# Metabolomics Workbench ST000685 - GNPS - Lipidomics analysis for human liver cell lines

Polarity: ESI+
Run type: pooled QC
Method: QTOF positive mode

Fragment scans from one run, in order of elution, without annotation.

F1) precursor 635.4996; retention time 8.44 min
strong (>30%): 264.2683 617.6118 635.5014
medium (5-30%): 262.2543 265.2710 575.5766 603.6395 605.6054
weak (<5%): 250.2503 263.2543

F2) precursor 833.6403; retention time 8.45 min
strong (>30%): 833.6455
medium (5-30%): 650.5192 650.5844 670.6136 774.5138 774.5792
weak (<5%): 184.0718 630.6289 632.6312 773.6133 790.5797 804.6243 829.7258 830.9600

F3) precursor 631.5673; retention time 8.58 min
strong (>30%): 262.2518 263.2549 613.6102
medium (5-30%): 250.2519 251.2554 264.2662 265.2711 280.2625 281.2657 601.6115 631.5643

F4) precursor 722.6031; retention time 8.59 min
strong (>30%): 282.2787 369.3505 703.5612
medium (5-30%): 203.1793 335.2343 451.2190 580.5494 581.5422 607.5668 631.6163 649.6305 705.4774 705.5063 705.5338

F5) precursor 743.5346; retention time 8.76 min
strong (>30%): 743.5396
medium (5-30%): 702.5569 727.5667
weak (<5%): 184.0739 317.2282 359.2202 487.3576 602.5283 641.6124 685.5697 701.5310 707.5922 741.1338 741.1453

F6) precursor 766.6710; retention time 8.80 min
strong (>30%): 766.6712
medium (5-30%): 88.1123 184.0713 581.5443 706.4991 749.5169
weak (<5%): 493.4021 577.5260 625.5472 684.6187 706.4826 707.4999

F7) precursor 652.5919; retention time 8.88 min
strong (>30%): 634.6403
medium (5-30%): 264.2672 265.2706 266.2742 616.6275 652.5890

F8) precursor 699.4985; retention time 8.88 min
strong (>30%): 699.4927
medium (5-30%): 579.5325 601.5146
weak (<5%): 264.2673 369.3510 601.5516

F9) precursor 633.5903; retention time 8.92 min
strong (>30%): 264.2680 265.2715 615.6263
medium (5-30%): 252.2676 253.2709 282.2786 283.2817 603.6252

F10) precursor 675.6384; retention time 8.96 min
strong (>30%): 675.6389
weak (<5%): 264.2691 397.2890 616.1906 673.4485 673.5035

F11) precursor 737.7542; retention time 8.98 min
strong (>30%): 88.1120 737.7465
medium (5-30%): 59.0619 264.2674 438.3552 439.3682 632.6336 650.6564 702.5785 720.5176 720.6073
weak (<5%): 441.3934 604.5248 709.5657

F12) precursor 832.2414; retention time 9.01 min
strong (>30%): 832.2444
medium (5-30%): 281.0509 355.0705
weak (<5%): 184.0713 221.0843 295.1032 299.0616 341.0187 415.0373 429.0898 503.1093 577.1274 649.5159

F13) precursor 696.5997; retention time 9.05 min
strong (>30%): 369.3517 678.6754 696.6028
medium (5-30%): 243.2118 293.2086 310.3101 311.2216 397.3328 409.3292 423.3462 581.5458 660.6621 661.6161 674.6408

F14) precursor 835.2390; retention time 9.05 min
strong (>30%): 835.2390
medium (5-30%): 184.0721 355.0683 356.0698 357.0667 652.5992 776.5941
weak (<5%): 282.0516 283.0472 358.0676 506.1033 715.4646 818.7017 832.5389

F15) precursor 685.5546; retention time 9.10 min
strong (>30%): 468.4144 685.5558
medium (5-30%): 317.2089 411.3463 412.3505 439.3788 440.3823 467.4085 495.4408 496.4446
weak (<5%): 524.4760

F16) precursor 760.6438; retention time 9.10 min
strong (>30%): 184.0724 760.6416
medium (5-30%): 461.3624 463.3784 465.3934 573.4884 599.5042 601.5209 743.6157
weak (<5%): 487.3771 489.3939 519.4379

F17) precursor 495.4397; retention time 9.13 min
strong (>30%): 495.4390
medium (5-30%): 413.2658
weak (<5%): 57.0756 69.0719 71.0919 81.0725 85.0996 95.0863 97.1033 183.1730 239.2332 239.2463 411.2654

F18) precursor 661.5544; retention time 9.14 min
strong (>30%): 661.5532
medium (5-30%): 278.2807 293.2117 626.6058 643.6401
weak (<5%): 264.2639 301.1413 369.3464 381.3152 461.3572 626.5834 629.5934 643.5211 643.6177

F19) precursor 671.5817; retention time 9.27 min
strong (>30%): 285.2378 303.2493 369.3499
medium (5-30%): 161.1305

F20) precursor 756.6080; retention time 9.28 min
strong (>30%): 696.5865 756.6069
medium (5-30%): 337.2406 355.2515
weak (<5%): 397.2931

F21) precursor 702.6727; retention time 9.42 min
strong (>30%): 702.6718
weak (<5%): 184.0726 440.3780 446.3898 468.4056 474.4236 495.4333 496.4438 700.2796

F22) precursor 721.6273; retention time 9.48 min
strong (>30%): 721.6281
medium (5-30%): 439.3803 451.2196 521.4542 580.5389
weak (<5%): 59.0619 397.2759 465.3896 467.4149 493.4315 549.4885 577.5142 595.3399 717.6121

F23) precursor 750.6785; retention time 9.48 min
strong (>30%): 88.1118 477.3948 549.4871
medium (5-30%): 451.3759 453.3916 479.4099 491.4039 493.4278 505.4234 521.4588 563.5085 577.5207 732.7297 733.5852

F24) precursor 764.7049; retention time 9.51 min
strong (>30%): 465.3945 467.4099 493.4260 519.4420 521.4573 547.4728 575.5038
medium (5-30%): 491.4095 603.5355 747.6537

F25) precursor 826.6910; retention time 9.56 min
strong (>30%): 826.6939
medium (5-30%): 481.4225 505.4269 625.5165
weak (<5%): 184.0739 507.4432 522.5262 542.4926 601.5134 761.5140 791.5615 808.7162 808.7555 809.6617

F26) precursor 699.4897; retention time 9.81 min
strong (>30%): 601.5181 699.4958
medium (5-30%): 579.5361
weak (<5%): 184.0725 375.2892 447.2506

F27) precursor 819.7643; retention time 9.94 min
strong (>30%): 520.4454 521.4568 522.4605 523.4722 524.4756 545.4562 546.4605 548.4758 573.4886 574.4922 576.5071 602.5234 802.7019
medium (5-30%): 519.4409

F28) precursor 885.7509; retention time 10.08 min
strong (>30%): 587.5046 588.5084 599.5046 600.5084 868.7478
medium (5-30%): 586.4919 589.5201 590.5234 597.4879 598.4926 601.5203 602.5248 605.5151
weak (<5%): 585.4893

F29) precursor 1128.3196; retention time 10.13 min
strong (>30%): 1128.3201
medium (5-30%): 355.0697 429.0888
weak (<5%): 221.0831 281.0507 295.1030 341.0172 369.1214 415.0398 503.1081 577.1279 651.1450 879.7502 1111.2892

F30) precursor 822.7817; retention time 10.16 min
strong (>30%): 522.4608 523.4677 524.4762 525.4797 548.4764 549.4805 551.4952 576.5078 577.5120
medium (5-30%): 521.4536 547.4730 550.4925 579.5267 605.5430

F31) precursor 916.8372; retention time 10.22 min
strong (>30%): 916.8466
medium (5-30%): 264.2680 605.5480 612.6092 905.7505
weak (<5%): 88.1118 262.2519 575.5026 601.5173 603.5356 623.4946 636.6257 898.8550 899.7695

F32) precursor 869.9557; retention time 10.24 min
strong (>30%): 599.5056 855.7445
medium (5-30%): 264.2696 265.2700 313.2753 525.4678 543.4822 549.4816 573.4821 575.5000 577.5219 588.5991 743.6497 837.7377

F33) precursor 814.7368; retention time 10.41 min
strong (>30%): 184.0722 814.7420
medium (5-30%): 185.0753 673.5704
weak (<5%): 458.3976 502.4711 526.4816 540.4941 541.5006 555.5096 796.6866

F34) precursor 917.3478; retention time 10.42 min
strong (>30%): 612.8873 613.8939 917.3493
medium (5-30%): 611.8818 614.8962

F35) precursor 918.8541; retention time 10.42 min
strong (>30%): 613.8938 614.8975 918.8657
medium (5-30%): 264.2687 612.8878 614.6263 615.8998

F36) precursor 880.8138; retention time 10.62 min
strong (>30%): 880.8158
medium (5-30%): 578.5196 579.5251 580.5307 581.5345 605.5425 606.5451 607.5489
weak (<5%): 576.5099 577.5127 582.5447 583.5472 604.5391 863.7888

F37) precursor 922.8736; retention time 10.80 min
strong (>30%): 577.5206 579.5358 605.5527 922.8774
medium (5-30%): 88.1122
weak (<5%): 239.2358 265.2522 267.2681 551.5045 601.5184 606.5579 623.5095 625.5192 649.5203

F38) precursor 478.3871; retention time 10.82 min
strong (>30%): 88.1122
medium (5-30%): 337.2699 418.0476 478.3882

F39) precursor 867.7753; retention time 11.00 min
strong (>30%): 579.5352 580.5388

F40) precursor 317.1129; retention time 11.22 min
strong (>30%): 317.1141
medium (5-30%): 256.9635 274.9745
weak (<5%): 88.1148 98.9733 134.1158 149.0945 215.1405 256.8741 256.9950 275.0145 299.2027 300.2118

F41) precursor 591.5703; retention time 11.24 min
strong (>30%): 591.5701
weak (<5%): 57.0731 71.0876 85.1018 102.1280 113.1317 135.1153 247.2431 265.2514 365.1002 531.2000 531.3431 574.4094 589.6381

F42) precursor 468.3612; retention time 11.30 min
strong (>30%): 468.3567
medium (5-30%): 188.0431 202.0581 425.3388
weak (<5%): 159.0418 189.0502 190.0627 244.1059 257.1166 327.1935 397.2708 451.3718 453.3356

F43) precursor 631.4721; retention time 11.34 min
strong (>30%): 631.4700
medium (5-30%): 263.1252 563.4453
weak (<5%): 195.0982 629.4308 629.4982

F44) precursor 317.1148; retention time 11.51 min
strong (>30%): 317.1145
medium (5-30%): 149.0219 256.9638 274.9764
weak (<5%): 121.0262 161.1017 243.1179 256.8940 257.0365 257.1259 257.2455 298.8934 299.2741 300.3004

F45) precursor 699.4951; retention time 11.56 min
strong (>30%): 601.5159 699.4928
medium (5-30%): 579.5336
weak (<5%): 429.3056

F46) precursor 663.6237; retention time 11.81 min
strong (>30%): 663.6285
medium (5-30%): 495.2673 551.3286 607.3909
weak (<5%): 383.1420 439.2028 439.2171 525.8911 526.8965 542.9195 543.9172 544.9191 561.9338 661.5040

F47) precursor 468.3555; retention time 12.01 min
strong (>30%): 468.3575
medium (5-30%): 188.0426 202.0592 425.3393
weak (<5%): 159.0412 189.0517 244.1066 257.1150 283.1749 451.3609 453.3346
